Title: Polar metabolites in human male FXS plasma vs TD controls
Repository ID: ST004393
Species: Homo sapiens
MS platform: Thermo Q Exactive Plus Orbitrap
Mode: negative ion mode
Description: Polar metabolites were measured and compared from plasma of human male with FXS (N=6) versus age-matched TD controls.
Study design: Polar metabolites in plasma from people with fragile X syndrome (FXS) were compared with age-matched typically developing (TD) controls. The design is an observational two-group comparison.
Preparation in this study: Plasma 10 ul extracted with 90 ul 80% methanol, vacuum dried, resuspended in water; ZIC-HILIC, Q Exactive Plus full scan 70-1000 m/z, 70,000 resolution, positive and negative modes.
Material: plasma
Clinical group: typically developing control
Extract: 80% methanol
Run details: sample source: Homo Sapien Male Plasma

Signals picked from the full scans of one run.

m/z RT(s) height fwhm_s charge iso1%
643.091 512 5.0e6 9 1 37
659.570 512 4.1e6 7 1 10
697.016 512 3.0e6 8 1 22
663.061 512 2.2e6 10 - -
351.013 512 1.3e6 17 1 12
164.512 513 1.4e7 13 2 16
313.053 513 1.3e7 14 1 18
156.022 513 3.8e6 8 2 13
90.970 513 2.5e6 8 - -
165.009 513 9.5e5 13 - -
164.004 513 8.9e5 11 - -
247.093 515 1.6e6 17 1 11
384.988 515 1.0e6 13 - -
107.035 516 2.7e6 6 - -
104.034 519 1.8e6 13 - -
74.023 520 3.1e6 11 - -
146.045 522 1.2e6 13 1 9
134.046 523 5.9e6 7 - -
161.045 523 3.8e6 8 - -
128.034 523 1.8e6 7 - -
174.040 523 1.7e6 11 - -
125.023 523 1.3e6 10 - -
645.080 523 1.1e6 10 1 23
94.979 527 2.4e7 17 - -
166.021 527 3.1e6 11 2 13
131.081 527 1.2e6 9 - -
89.023 529 2.3e6 11 - -
356.993 529 1.5e6 14 1 14
95.979 529 1.5e6 16 - -
132.056 529 9.8e5 7 - -
315.042 529 1.3e8 14 1 11
352.997 529 4.1e6 14 1 11
134.046 530 6.4e6 10 - -
161.045 530 3.9e6 16 - -
128.034 530 1.6e6 6 - -
76.969 533 6.5e6 7 - -
107.035 533 4.0e6 6 1 5
145.051 533 1.5e6 7 - -
83.024 533 1.1e6 6 - -
94.979 536 2.4e7 10 - -
172.957 536 2.6e6 7 - -
348.001 537 1.2e6 13 - -
347.003 538 9.6e5 10 - -
343.995 539 2.6e7 10 1 11
133.013 539 1.3e6 4 - -
311.169 539 1.2e6 19 1 20
325.184 539 1.0e6 19 1 18
87.007 539 9.2e5 10 - -
342.000 539 1.7e6 10 1 10
145.051 540 1.4e6 9 - -
106.040 542 7.2e6 7 - -
132.056 542 1.7e6 17 1 6
109.039 542 1.7e6 7 - -
260.023 542 1.6e6 10 1 9
91.029 542 9.6e5 7 - -
121.051 542 9.0e5 9 - -
274.105 543 1.2e6 9 1 10
76.969 545 7.0e6 10 - -
134.046 545 5.6e6 6 - -
154.946 545 4.4e6 9 - -
133.013 545 1.5e6 7 - -
128.034 545 1.5e6 33 - -
208.934 545 1.1e6 108 - -
94.979 546 2.6e7 6 - -
296.038 546 3.1e6 12 1 7
95.979 546 1.5e6 7 - -
147.029 548 3.8e6 19 1 6
129.018 549 2.1e6 23 1 6
94.979 550 2.6e7 9 1 0
87.007 550 1.9e6 25 - -
154.946 552 4.8e6 9 - -
109.039 552 1.4e6 4 - -
83.024 552 1.0e6 6 - -
191.019 553 2.1e6 20 - -
94.979 556 2.7e7 12 - -
161.045 556 3.6e6 29 - -
95.979 556 1.4e6 9 - -
239.016 556 4.1e6 13 1 6
145.013 558 7.0e6 13 1 6
134.046 558 5.8e6 19 - -
101.023 558 4.8e6 13 1 4
76.969 563 7.5e6 16 - -
95.979 563 1.5e6 4 - -
94.979 568 2.8e7 9 - -
173.957 568 1.9e6 102 - -
95.979 568 1.5e6 6 - -
132.056 568 1.1e6 23 1 7
193.035 572 9.0e5 19 1 8
94.979 575 2.6e7 9 - -
134.046 575 5.6e6 13 - -
95.979 575 1.3e6 10 - -
133.013 578 1.5e7 13 1 5
161.045 578 3.7e6 39 - -
115.002 578 2.2e6 13 1 4
179.055 579 3.0e6 14 1 7
94.979 584 2.5e7 12 - -
154.946 584 7.4e6 27 - -
76.969 584 6.6e6 19 - -
95.979 588 1.3e6 9 - -
154.946 589 7.5e6 27 - -
